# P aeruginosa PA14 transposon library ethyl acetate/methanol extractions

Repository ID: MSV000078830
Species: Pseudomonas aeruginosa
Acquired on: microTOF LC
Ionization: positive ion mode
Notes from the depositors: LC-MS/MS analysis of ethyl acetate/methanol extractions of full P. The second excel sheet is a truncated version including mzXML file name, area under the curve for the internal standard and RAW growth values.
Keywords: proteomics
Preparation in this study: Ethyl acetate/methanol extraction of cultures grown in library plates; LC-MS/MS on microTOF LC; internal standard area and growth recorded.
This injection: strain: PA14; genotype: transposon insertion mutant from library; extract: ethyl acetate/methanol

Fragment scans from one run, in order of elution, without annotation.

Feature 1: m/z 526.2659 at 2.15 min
227.113 = 100%
110.071 = 46%
391.209 = 27%
251.153 = 25%
341.215 = 21%
159.078 = 19%
244.138 = 19%
228.122 = 18%
526.262 = 17%
152.066 = 17%
327.167 = 16%
245.169 = 16%
224.162 = 15%
293.130 = 14%
300.163 = 14%
438.225 = 14%
510.251 = 14%
419.204 = 13%

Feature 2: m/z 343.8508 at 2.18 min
110.072 = 100%
244.168 = 29%
240.128 = 21%
147.115 = 18%
129.105 = 17%
120.081 = 15%
84.078 = 12%
70.061 = 11%
341.193 = 10%
155.102 = 10%
288.150 = 9%
249.135 = 9%
266.159 = 8%
153.089 = 8%
93.041 = 8%
195.079 = 8%
181.095 = 8%
245.126 = 7%

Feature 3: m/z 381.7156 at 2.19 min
110.070 = 100%
266.123 = 90%
259.138 = 70%
155.095 = 48%
235.122 = 45%
70.063 = 37%
207.125 = 26%
181.097 = 22%
363.181 = 20%
340.670 = 20%
249.102 = 19%
84.043 = 17%
217.115 = 17%
215.140 = 16%
248.109 = 15%
136.080 = 15%
345.169 = 15%
183.144 = 13%

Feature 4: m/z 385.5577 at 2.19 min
266.126 = 100%
110.071 = 77%
259.136 = 51%
235.119 = 40%
155.093 = 39%
249.099 = 30%
70.065 = 24%
363.177 = 24%
315.154 = 23%
207.123 = 22%
215.141 = 18%
267.126 = 18%
217.119 = 18%
183.148 = 17%
101.072 = 16%
208.112 = 14%
219.109 = 14%
84.042 = 13%

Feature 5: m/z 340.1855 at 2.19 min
110.072 = 100%
266.129 = 46%
244.163 = 42%
155.095 = 30%
323.148 = 26%
305.136 = 25%
288.113 = 21%
84.080 = 19%
147.109 = 16%
235.083 = 15%
249.107 = 14%
129.100 = 13%
306.138 = 12%
217.132 = 12%
70.063 = 12%
168.112 = 12%
221.111 = 11%
120.080 = 11%

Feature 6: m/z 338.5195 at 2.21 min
110.072 = 100%
244.166 = 29%
217.136 = 23%
70.065 = 18%
84.081 = 17%
129.103 = 15%
147.111 = 14%
155.090 = 12%
266.150 = 11%
167.120 = 11%
93.043 = 9%
130.087 = 9%
235.083 = 8%
161.106 = 8%
184.109 = 8%
136.080 = 8%
213.122 = 7%
111.074 = 7%

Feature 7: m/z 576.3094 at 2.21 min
314.174 = 100%
217.120 = 90%
266.126 = 53%
363.179 = 50%
235.121 = 46%
155.094 = 35%
110.071 = 34%
315.166 = 33%
428.220 = 21%
419.723 = 19%
249.101 = 19%
259.136 = 17%
227.106 = 14%
406.227 = 14%
70.065 = 13%
236.125 = 12%
218.124 = 12%
237.127 = 12%

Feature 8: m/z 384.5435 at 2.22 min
244.165 = 100%
167.082 = 60%
110.071 = 58%
259.135 = 57%
215.141 = 53%
195.079 = 50%
266.127 = 46%
70.066 = 36%
217.129 = 34%
155.090 = 31%
196.064 = 26%
147.115 = 24%
178.051 = 21%
235.122 = 21%
84.045 = 21%
129.103 = 19%
181.098 = 19%
249.102 = 19%

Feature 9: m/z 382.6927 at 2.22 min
244.168 = 100%
195.079 = 59%
217.131 = 58%
266.127 = 57%
147.114 = 46%
167.083 = 41%
110.073 = 38%
215.139 = 35%
155.093 = 29%
70.066 = 29%
196.064 = 29%
259.135 = 28%
178.046 = 24%
249.097 = 23%
264.135 = 23%
129.104 = 23%
363.185 = 21%
185.093 = 20%

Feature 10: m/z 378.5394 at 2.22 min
136.076 = 100%
233.130 = 28%
116.072 = 18%
235.148 = 16%
70.063 = 13%
264.135 = 10%
119.052 = 10%
190.125 = 9%
183.147 = 8%
84.081 = 7%
129.102 = 7%
175.115 = 7%
186.125 = 7%
171.104 = 6%
182.135 = 6%
279.132 = 6%
185.104 = 6%
86.095 = 5%

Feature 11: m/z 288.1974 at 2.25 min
86.097 = 100%
110.071 = 25%
214.132 = 20%
118.089 = 16%
129.105 = 15%
175.106 = 14%
72.079 = 12%
70.065 = 11%
69.069 = 10%
169.108 = 9%
143.120 = 9%
155.080 = 6%
223.153 = 6%
120.081 = 5%
116.070 = 4%
215.148 = 4%
176.111 = 4%
87.100 = 4%

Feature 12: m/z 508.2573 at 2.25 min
213.127 = 100%
227.115 = 81%
110.072 = 74%
391.205 = 43%
209.104 = 34%
215.139 = 31%
508.263 = 28%
86.099 = 24%
171.144 = 21%
229.156 = 21%
419.206 = 18%
245.126 = 17%
169.135 = 15%
420.205 = 13%
284.161 = 13%
201.127 = 12%
264.136 = 12%
147.109 = 11%

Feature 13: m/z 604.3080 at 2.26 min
261.125 = 100%
326.174 = 72%
169.135 = 65%
227.105 = 60%
489.235 = 59%
233.129 = 53%
197.130 = 44%
136.076 = 42%
360.193 = 40%
441.235 = 26%
116.072 = 18%
461.238 = 18%
604.302 = 17%
229.120 = 17%
327.178 = 16%
361.198 = 14%
262.129 = 14%
490.235 = 13%

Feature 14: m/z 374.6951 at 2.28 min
244.168 = 100%
167.083 = 77%
185.093 = 38%
217.135 = 32%
147.113 = 30%
233.097 = 20%
226.155 = 15%
245.161 = 15%
70.064 = 10%
84.043 = 10%
84.080 = 9%
129.105 = 9%
168.084 = 8%
130.088 = 7%
104.051 = 7%
120.081 = 6%
195.078 = 5%
218.142 = 4%

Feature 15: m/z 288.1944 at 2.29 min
223.156 = 100%
110.072 = 68%
178.134 = 55%
214.125 = 39%
120.081 = 27%
186.138 = 23%
86.097 = 22%
116.070 = 16%
127.089 = 16%
235.134 = 15%
122.067 = 13%
224.165 = 13%
217.136 = 13%
158.099 = 11%
251.147 = 11%
101.066 = 11%
143.119 = 10%
157.107 = 10%

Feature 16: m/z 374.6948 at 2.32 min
244.166 = 100%
167.081 = 81%
185.092 = 56%
217.135 = 44%
147.112 = 33%
226.152 = 31%
120.083 = 16%
129.101 = 16%
168.084 = 16%
70.063 = 12%
84.043 = 12%
102.053 = 11%
130.091 = 11%
233.097 = 10%
245.146 = 10%
140.071 = 9%
186.090 = 9%
94.060 = 8%

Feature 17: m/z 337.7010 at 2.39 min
334.173 = 100%
237.123 = 66%
86.095 = 38%
212.101 = 21%
266.107 = 20%
289.167 = 19%
209.099 = 19%
185.168 = 17%
288.168 = 17%
131.059 = 16%
244.133 = 16%
201.120 = 14%
110.079 = 14%
324.180 = 14%
165.075 = 13%
156.089 = 12%
169.143 = 12%
180.068 = 12%

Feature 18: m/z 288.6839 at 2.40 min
110.071 = 100%
223.157 = 77%
178.134 = 55%
251.157 = 20%
116.071 = 13%
123.058 = 11%
138.068 = 11%
181.111 = 10%
86.098 = 10%
95.060 = 10%
179.132 = 10%
252.162 = 9%
224.157 = 8%
122.071 = 8%
93.040 = 7%
205.150 = 6%
166.092 = 6%
162.123 = 6%

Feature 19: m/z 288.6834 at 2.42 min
110.071 = 100%
178.135 = 94%
223.156 = 85%
179.137 = 32%
251.149 = 20%
224.162 = 16%
116.070 = 14%
111.074 = 12%
117.078 = 10%
181.109 = 9%
138.068 = 9%
206.134 = 8%
93.037 = 8%
126.094 = 7%
86.094 = 7%
168.135 = 7%
204.105 = 7%
153.059 = 6%

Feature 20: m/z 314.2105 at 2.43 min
155.118 = 100%
201.125 = 88%
169.135 = 27%
86.095 = 24%
112.113 = 22%
197.124 = 13%
98.092 = 13%
202.121 = 12%
240.142 = 12%
191.112 = 11%
269.118 = 10%
172.109 = 9%
183.108 = 9%
290.122 = 8%
213.096 = 8%
85.045 = 8%
243.075 = 7%
144.117 = 7%

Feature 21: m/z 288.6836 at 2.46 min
110.072 = 100%
178.132 = 97%
223.155 = 90%
251.150 = 43%
206.128 = 24%
224.164 = 16%
116.069 = 15%
234.123 = 14%
86.096 = 12%
111.074 = 10%
95.060 = 9%
108.052 = 9%
179.162 = 8%
70.062 = 8%
195.088 = 7%
203.074 = 7%
253.155 = 7%
83.062 = 7%

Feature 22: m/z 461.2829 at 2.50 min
229.156 = 100%
157.093 = 28%
211.139 = 23%
183.149 = 17%
215.138 = 16%
239.097 = 15%
164.110 = 14%
263.146 = 13%
360.188 = 13%
118.094 = 13%
153.134 = 13%
331.196 = 13%
230.158 = 12%
338.661 = 12%
244.169 = 12%
306.145 = 12%
120.081 = 11%
147.109 = 11%

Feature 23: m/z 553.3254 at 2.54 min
230.116 = 100%
229.155 = 59%
326.207 = 47%
244.132 = 31%
212.109 = 24%
213.090 = 21%
197.124 = 15%
200.137 = 15%
327.199 = 12%
226.120 = 11%
198.127 = 10%
325.187 = 10%
441.258 = 9%
86.095 = 9%
167.083 = 8%
211.147 = 8%
183.147 = 8%
228.137 = 8%

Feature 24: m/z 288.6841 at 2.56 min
110.072 = 100%
223.156 = 71%
178.135 = 64%
251.148 = 22%
116.069 = 15%
70.063 = 14%
224.160 = 13%
95.059 = 9%
179.138 = 7%
206.132 = 7%
94.048 = 5%
86.095 = 5%
252.162 = 4%
234.125 = 4%
221.154 = 4%
111.076 = 3%
107.061 = 3%
136.090 = 3%

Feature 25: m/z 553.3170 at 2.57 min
230.116 = 100%
229.154 = 45%
326.209 = 19%
213.088 = 16%
212.105 = 14%
231.119 = 11%
440.250 = 9%
309.146 = 9%
325.185 = 9%
183.145 = 8%
200.142 = 7%
197.130 = 7%
169.135 = 5%
184.109 = 4%
211.148 = 4%
310.147 = 4%
343.193 = 4%
245.118 = 4%

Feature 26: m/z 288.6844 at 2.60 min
110.072 = 100%
223.156 = 97%
178.135 = 65%
251.153 = 30%
116.070 = 14%
224.158 = 13%
70.064 = 10%
206.132 = 8%
86.094 = 7%
179.139 = 7%
252.155 = 6%
83.060 = 6%
111.073 = 5%
138.064 = 4%
95.061 = 4%
166.069 = 4%
162.100 = 4%

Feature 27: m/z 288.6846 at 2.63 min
110.071 = 100%
178.134 = 68%
223.156 = 66%
251.151 = 20%
70.064 = 15%
116.070 = 12%
206.129 = 10%
179.136 = 9%
224.160 = 8%
95.061 = 7%
86.095 = 6%
83.059 = 5%
93.045 = 4%
111.071 = 4%
252.156 = 3%
155.090 = 3%

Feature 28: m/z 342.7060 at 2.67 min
215.140 = 100%
243.133 = 83%
86.095 = 46%
70.065 = 16%
213.089 = 14%
230.115 = 13%
244.137 = 13%
216.140 = 10%
84.043 = 10%
211.143 = 9%
170.113 = 9%
102.057 = 9%
185.162 = 8%
197.134 = 8%
183.153 = 7%
314.205 = 5%
213.161 = 5%
169.110 = 4%

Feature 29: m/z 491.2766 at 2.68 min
229.155 = 100%
136.075 = 29%
235.141 = 16%
263.138 = 16%
230.160 = 15%
70.063 = 4%
190.118 = 4%
183.146 = 4%
201.126 = 3%

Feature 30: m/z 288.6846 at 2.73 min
110.071 = 100%
223.156 = 61%
178.135 = 48%
251.149 = 26%
116.071 = 15%
70.065 = 11%
224.156 = 8%
179.139 = 7%
111.073 = 7%
206.128 = 4%
95.057 = 4%
138.068 = 3%
181.111 = 3%

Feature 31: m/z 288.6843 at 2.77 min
110.071 = 100%
178.135 = 58%
223.157 = 48%
116.071 = 26%
251.151 = 14%
86.094 = 10%
224.158 = 9%
179.138 = 7%
70.063 = 6%
233.142 = 6%
234.129 = 6%
207.146 = 4%
136.076 = 3%
206.125 = 3%
93.051 = 3%
166.125 = 3%

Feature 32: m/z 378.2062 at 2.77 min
229.154 = 100%
86.097 = 99%
212.103 = 83%
167.081 = 78%
309.145 = 46%
70.066 = 41%
157.063 = 41%
175.073 = 38%
183.150 = 32%
239.140 = 30%
300.131 = 29%
201.121 = 28%
195.079 = 27%
230.156 = 26%
115.083 = 22%
139.086 = 20%
185.100 = 20%
199.119 = 20%

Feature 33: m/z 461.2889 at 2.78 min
263.141 = 100%
360.189 = 52%
169.132 = 31%
70.067 = 27%
361.198 = 25%
264.141 = 23%
195.113 = 21%
183.144 = 18%
245.121 = 17%
197.135 = 16%
200.142 = 16%
230.129 = 13%
201.124 = 12%
235.116 = 12%
229.154 = 12%
348.188 = 11%
231.151 = 11%
246.138 = 11%

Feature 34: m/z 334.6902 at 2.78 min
201.124 = 100%
229.156 = 57%
167.081 = 47%
156.102 = 38%
212.105 = 34%
86.095 = 31%
184.108 = 30%
195.074 = 24%
202.124 = 20%
239.140 = 19%
309.144 = 18%
141.103 = 13%
264.138 = 13%
125.074 = 10%
88.041 = 10%
150.053 = 9%
87.098 = 9%
308.155 = 8%

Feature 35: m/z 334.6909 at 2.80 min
201.125 = 100%
229.154 = 42%
167.081 = 41%
156.101 = 41%
212.103 = 33%
309.143 = 28%
184.106 = 23%
183.146 = 19%
195.077 = 18%
70.063 = 17%
86.096 = 17%
141.100 = 14%
168.085 = 10%
239.138 = 9%
264.140 = 9%
230.162 = 8%
125.071 = 7%
110.022 = 7%

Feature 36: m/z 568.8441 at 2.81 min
230.115 = 100%
226.120 = 48%
468.242 = 38%
339.202 = 28%
213.088 = 16%
198.124 = 15%
469.246 = 11%
231.117 = 10%
70.064 = 8%
227.117 = 7%
356.225 = 7%
183.148 = 7%
133.060 = 6%
86.093 = 6%
197.126 = 6%
353.194 = 6%
553.334 = 5%
115.085 = 5%

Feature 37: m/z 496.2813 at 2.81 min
266.112 = 100%
183.149 = 92%
351.203 = 72%
211.139 = 18%
352.204 = 14%
238.119 = 13%
184.151 = 13%
267.116 = 11%
328.226 = 9%
333.185 = 9%
70.068 = 9%
156.078 = 8%
143.116 = 8%
253.124 = 8%
183.072 = 8%
215.143 = 7%
283.152 = 7%
169.081 = 6%

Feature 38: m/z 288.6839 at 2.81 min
178.133 = 100%
110.072 = 98%
223.155 = 70%
70.064 = 31%
138.065 = 12%
251.149 = 11%
179.135 = 11%
221.154 = 9%
86.101 = 9%
95.060 = 9%
206.133 = 8%
234.126 = 8%
195.080 = 7%
117.071 = 6%
260.047 = 5%
121.042 = 5%
122.068 = 5%
196.114 = 5%

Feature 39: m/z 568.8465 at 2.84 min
230.115 = 100%
226.120 = 41%
468.244 = 21%
213.088 = 19%
339.203 = 19%
198.124 = 10%
231.117 = 7%
115.086 = 7%
70.063 = 6%
469.245 = 6%
243.137 = 5%
197.130 = 4%
227.124 = 4%
129.100 = 3%
86.095 = 3%

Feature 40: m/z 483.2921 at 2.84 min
215.138 = 100%
183.149 = 56%
211.145 = 53%
308.194 = 19%
195.115 = 18%
312.195 = 14%
426.268 = 12%
181.096 = 10%
126.057 = 10%
216.146 = 10%
84.043 = 10%
255.121 = 10%
391.237 = 10%
230.108 = 9%
284.197 = 8%
86.103 = 8%
266.115 = 8%
366.214 = 7%

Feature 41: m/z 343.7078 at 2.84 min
214.130 = 100%
70.064 = 56%
169.106 = 49%
155.086 = 27%
215.135 = 23%
186.136 = 23%
197.101 = 22%
157.103 = 22%
229.159 = 19%
311.187 = 19%
225.100 = 18%
230.156 = 18%
178.133 = 17%
132.083 = 17%
217.130 = 17%
84.043 = 15%
115.087 = 14%
183.148 = 14%

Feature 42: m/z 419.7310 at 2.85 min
230.114 = 100%
183.151 = 75%
155.082 = 72%
217.133 = 61%
245.133 = 40%
213.085 = 39%
337.224 = 38%
70.064 = 35%
252.135 = 29%
399.198 = 15%
257.124 = 14%
120.083 = 13%
224.142 = 13%
240.169 = 12%
188.147 = 12%
231.125 = 12%
284.133 = 10%
86.095 = 9%

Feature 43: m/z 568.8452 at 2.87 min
230.114 = 100%
226.119 = 39%
468.243 = 37%
213.089 = 25%
339.202 = 21%
231.116 = 14%
198.124 = 8%
243.134 = 7%
70.064 = 7%
115.085 = 7%
129.101 = 6%
242.154 = 5%
325.190 = 4%
227.122 = 4%
284.128 = 4%
311.210 = 4%
84.078 = 3%
86.095 = 3%

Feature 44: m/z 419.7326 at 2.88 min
230.115 = 100%
155.082 = 86%
217.134 = 78%
183.150 = 64%
337.225 = 42%
213.087 = 34%
245.133 = 34%
252.137 = 27%
127.087 = 23%
399.198 = 20%
70.062 = 16%
120.080 = 15%
184.150 = 14%
240.171 = 14%
285.203 = 13%
218.141 = 12%
400.208 = 11%
156.087 = 11%

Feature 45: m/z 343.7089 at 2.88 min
214.131 = 100%
169.108 = 53%
197.104 = 33%
186.134 = 33%
217.137 = 25%
229.155 = 25%
70.063 = 24%
155.082 = 22%
127.088 = 17%
154.099 = 12%
215.136 = 12%
112.086 = 11%
140.082 = 11%
142.098 = 11%
311.184 = 11%
274.157 = 10%
140.142 = 10%
71.066 = 10%

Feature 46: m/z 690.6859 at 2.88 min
428.212 = 100%
331.163 = 57%
296.162 = 41%
380.172 = 38%
687.404 = 38%
235.119 = 35%
269.109 = 35%
397.170 = 34%
226.115 = 33%
229.158 = 31%
314.141 = 27%
363.175 = 24%
395.230 = 24%
195.114 = 23%
278.156 = 23%
230.115 = 23%
215.142 = 21%
120.081 = 21%

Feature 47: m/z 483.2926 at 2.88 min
215.141 = 100%
211.147 = 53%
195.113 = 38%
183.146 = 30%
308.199 = 29%
391.230 = 20%
155.076 = 20%
297.179 = 19%
86.096 = 18%
394.186 = 16%
213.087 = 15%
283.141 = 14%
171.116 = 13%
167.090 = 13%
294.185 = 13%
184.148 = 13%
98.060 = 12%
409.251 = 12%

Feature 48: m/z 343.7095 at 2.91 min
214.131 = 100%
70.065 = 56%
186.137 = 44%
169.109 = 34%
229.156 = 29%
112.085 = 26%
155.082 = 26%
197.104 = 22%
113.072 = 20%
157.109 = 16%
217.133 = 16%
127.089 = 16%
154.102 = 14%
71.066 = 13%
110.071 = 10%
215.132 = 10%
178.132 = 10%
274.159 = 9%

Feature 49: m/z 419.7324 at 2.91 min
155.082 = 100%
183.148 = 88%
230.118 = 71%
217.131 = 66%
337.220 = 58%
245.128 = 50%
252.137 = 44%
213.089 = 33%
240.175 = 31%
127.085 = 23%
399.202 = 22%
257.136 = 16%
269.165 = 16%
70.065 = 15%
302.158 = 15%
71.066 = 13%
224.131 = 13%
231.114 = 13%

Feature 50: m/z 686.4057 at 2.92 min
686.399 = 100%
169.110 = 31%
229.153 = 31%
669.374 = 19%
243.134 = 18%
573.312 = 15%
230.120 = 15%
197.108 = 14%
217.134 = 13%
440.247 = 12%
413.230 = 12%
245.117 = 11%
294.160 = 10%
458.256 = 9%
326.208 = 9%
226.128 = 8%
366.180 = 8%
428.207 = 8%

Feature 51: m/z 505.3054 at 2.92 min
229.156 = 100%
136.077 = 21%
230.157 = 14%
249.159 = 11%
183.149 = 6%
86.094 = 4%
70.063 = 4%

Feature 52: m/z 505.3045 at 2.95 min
229.155 = 100%
230.122 = 38%
136.076 = 20%
243.134 = 15%
183.146 = 13%
250.163 = 12%
438.273 = 11%
226.123 = 11%
468.249 = 11%
325.184 = 9%
339.204 = 9%
242.151 = 8%
212.106 = 7%
86.096 = 7%
204.098 = 7%
167.143 = 6%
296.168 = 6%
129.099 = 5%

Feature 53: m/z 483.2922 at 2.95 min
215.140 = 100%
183.153 = 58%
216.140 = 19%
120.084 = 19%
155.084 = 19%
294.181 = 15%
211.151 = 15%
308.204 = 15%
70.066 = 14%
401.228 = 14%
213.091 = 14%
196.132 = 13%
246.156 = 13%
313.155 = 12%
426.253 = 12%
225.115 = 12%
252.091 = 12%
344.209 = 11%

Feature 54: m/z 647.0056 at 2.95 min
266.126 = 100%
226.119 = 95%
363.178 = 83%
428.214 = 79%
211.146 = 69%
183.150 = 68%
215.141 = 68%
296.166 = 68%
259.139 = 62%
558.289 = 60%
235.121 = 57%
315.143 = 51%
212.134 = 46%
331.162 = 42%
419.722 = 41%
278.150 = 40%
200.149 = 39%
229.154 = 39%

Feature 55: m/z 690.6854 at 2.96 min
428.209 = 100%
229.156 = 58%
226.120 = 44%
269.104 = 43%
278.152 = 43%
331.166 = 43%
302.151 = 39%
216.097 = 38%
244.129 = 36%
380.173 = 35%
183.149 = 34%
235.114 = 32%
195.113 = 31%
120.078 = 29%
323.171 = 29%
395.234 = 28%
397.162 = 27%
217.096 = 26%

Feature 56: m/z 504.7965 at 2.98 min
230.114 = 100%
226.120 = 73%
213.088 = 31%
468.244 = 30%
339.200 = 26%
325.186 = 17%
215.143 = 15%
198.127 = 13%
231.116 = 13%
197.127 = 13%
469.241 = 12%
242.150 = 10%
227.123 = 10%
169.133 = 9%
181.101 = 9%
229.154 = 9%
101.074 = 8%
70.063 = 7%

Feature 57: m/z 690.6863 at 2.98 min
331.162 = 100%
428.218 = 85%
269.107 = 64%
226.123 = 64%
323.171 = 54%
195.113 = 53%
229.150 = 46%
429.214 = 41%
485.236 = 40%
397.163 = 40%
380.172 = 38%
363.175 = 36%
296.165 = 36%
211.144 = 35%
278.150 = 34%
217.086 = 32%
295.182 = 30%
212.141 = 27%

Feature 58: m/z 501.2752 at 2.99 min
215.139 = 100%
136.077 = 76%
197.133 = 40%
169.131 = 37%
181.095 = 37%
230.112 = 35%
272.164 = 27%
292.128 = 26%
226.118 = 26%
209.090 = 23%
155.083 = 21%
173.128 = 20%
421.170 = 20%
229.158 = 19%
213.084 = 17%
310.205 = 17%
164.069 = 16%
338.140 = 15%

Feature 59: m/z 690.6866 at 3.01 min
428.215 = 100%
229.155 = 78%
269.108 = 76%
331.160 = 54%
183.150 = 41%
223.155 = 37%
217.130 = 37%
251.155 = 35%
380.173 = 33%
397.161 = 30%
278.149 = 29%
226.124 = 28%
211.147 = 27%
363.181 = 27%
429.211 = 27%
323.179 = 24%
326.210 = 22%
266.129 = 21%

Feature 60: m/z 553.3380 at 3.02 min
326.208 = 100%
229.154 = 74%
200.138 = 19%
327.212 = 16%
230.121 = 12%
155.119 = 11%
213.088 = 8%
201.120 = 8%
360.197 = 7%
228.128 = 6%
183.138 = 6%
70.063 = 6%
406.698 = 6%
243.120 = 6%
217.132 = 5%
236.139 = 4%
141.103 = 4%
235.146 = 4%

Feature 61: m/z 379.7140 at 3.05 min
217.134 = 100%
245.131 = 47%
120.083 = 36%
227.103 = 29%
199.110 = 27%
268.162 = 26%
143.116 = 24%
229.120 = 23%
171.112 = 23%
70.065 = 22%
183.113 = 19%
169.103 = 18%
141.103 = 14%
72.081 = 14%
344.186 = 11%
218.139 = 11%
326.163 = 11%
197.132 = 10%

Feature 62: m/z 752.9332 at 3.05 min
215.141 = 100%
340.163 = 36%
226.118 = 27%
489.235 = 26%
453.246 = 25%
344.181 = 20%
263.140 = 18%
326.173 = 15%
197.130 = 15%
490.234 = 12%
169.137 = 12%
316.191 = 11%
233.127 = 11%
653.360 = 11%
261.130 = 10%
360.188 = 10%
230.113 = 10%
216.144 = 9%

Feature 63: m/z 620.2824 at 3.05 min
217.134 = 100%
245.130 = 90%
263.137 = 37%
233.099 = 26%
211.147 = 26%
229.154 = 25%
360.189 = 20%
244.135 = 17%
261.091 = 15%
341.173 = 15%
120.078 = 12%
116.074 = 11%
227.101 = 11%
344.180 = 11%
181.068 = 11%
110.076 = 10%
226.123 = 10%
183.147 = 10%

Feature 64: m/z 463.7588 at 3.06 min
245.115 = 100%
217.130 = 46%
455.272 = 44%
218.144 = 33%
197.131 = 32%
427.272 = 27%
342.184 = 27%
169.138 = 25%
413.246 = 23%
120.085 = 17%
426.682 = 16%
86.095 = 16%
375.237 = 16%
459.275 = 15%
256.145 = 15%
234.106 = 14%
229.149 = 13%
233.153 = 13%

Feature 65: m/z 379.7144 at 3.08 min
217.134 = 100%
245.128 = 47%
227.105 = 32%
199.111 = 30%
171.112 = 25%
268.166 = 22%
169.101 = 20%
102.054 = 18%
120.080 = 18%
143.116 = 17%
229.116 = 17%
72.080 = 17%
197.126 = 16%
183.112 = 16%
246.135 = 13%
194.126 = 12%
218.136 = 11%
118.087 = 10%

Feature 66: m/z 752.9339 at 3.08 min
215.140 = 100%
340.160 = 39%
453.241 = 31%
226.120 = 27%
263.139 = 21%
489.226 = 21%
344.183 = 15%
316.188 = 14%
653.363 = 12%
425.249 = 12%
522.262 = 10%
638.350 = 10%
326.177 = 10%
357.183 = 10%
360.188 = 10%
308.197 = 9%
211.148 = 9%
490.232 = 8%

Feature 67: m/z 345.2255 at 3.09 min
251.150 = 100%
223.155 = 89%
110.071 = 61%
178.136 = 40%
183.150 = 23%
229.160 = 22%
234.126 = 19%
166.062 = 14%
221.106 = 11%
70.066 = 10%
85.063 = 8%
249.091 = 8%
191.156 = 8%
224.156 = 8%
283.108 = 8%
205.141 = 7%
135.029 = 7%
271.108 = 6%

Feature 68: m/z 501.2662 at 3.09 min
230.114 = 100%
155.078 = 30%
136.075 = 28%
301.186 = 26%
217.131 = 25%
233.123 = 25%
70.066 = 23%
213.090 = 22%
302.158 = 22%
335.163 = 22%
337.223 = 22%
261.126 = 17%
226.126 = 16%
346.205 = 16%
215.133 = 15%
408.194 = 14%
173.125 = 13%
308.190 = 13%

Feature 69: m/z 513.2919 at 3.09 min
245.117 = 100%
342.177 = 25%
217.129 = 22%
455.256 = 18%
358.195 = 17%
211.146 = 15%
98.058 = 15%
171.147 = 14%
195.115 = 13%
120.085 = 13%
343.182 = 12%
84.078 = 11%
472.277 = 11%
126.056 = 10%
229.168 = 10%
233.166 = 10%
502.254 = 10%
136.072 = 10%

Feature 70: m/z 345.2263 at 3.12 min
110.072 = 100%
223.155 = 83%
251.150 = 67%
178.135 = 52%
183.149 = 21%
234.123 = 20%
224.160 = 19%
95.058 = 19%
166.061 = 19%
116.072 = 17%
252.154 = 13%
111.073 = 12%
233.142 = 11%
331.192 = 10%
229.153 = 9%
70.064 = 8%
221.106 = 7%
330.190 = 7%

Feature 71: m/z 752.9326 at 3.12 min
215.141 = 100%
229.156 = 88%
453.245 = 31%
226.118 = 30%
340.165 = 29%
169.136 = 28%
251.150 = 24%
326.203 = 22%
263.136 = 17%
439.289 = 17%
338.132 = 16%
454.248 = 16%
437.201 = 15%
216.144 = 13%
638.351 = 13%
223.153 = 12%
391.229 = 12%
425.252 = 12%

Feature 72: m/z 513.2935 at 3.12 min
245.116 = 100%
342.181 = 81%
171.151 = 49%
217.133 = 35%
427.274 = 26%
455.261 = 26%
343.183 = 25%
120.081 = 24%
209.096 = 23%
358.212 = 22%
246.111 = 20%
229.152 = 18%
355.154 = 17%
126.054 = 16%
233.171 = 15%
172.157 = 15%
136.068 = 15%
70.065 = 14%

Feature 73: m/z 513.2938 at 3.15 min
245.117 = 100%
217.135 = 52%
342.185 = 43%
455.262 = 34%
171.150 = 28%
195.115 = 25%
427.267 = 19%
246.121 = 18%
358.213 = 17%
120.081 = 17%
472.284 = 16%
199.142 = 14%
486.262 = 10%
218.138 = 9%
227.104 = 8%
375.241 = 8%
209.094 = 8%
456.264 = 8%

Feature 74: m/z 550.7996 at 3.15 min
230.114 = 100%
337.222 = 39%
155.083 = 32%
183.150 = 31%
217.134 = 30%
235.146 = 24%
136.075 = 22%
365.219 = 21%
213.086 = 19%
70.064 = 16%
252.133 = 16%
245.131 = 15%
399.202 = 14%
231.116 = 13%
338.225 = 12%
263.137 = 11%
240.174 = 7%
366.212 = 7%
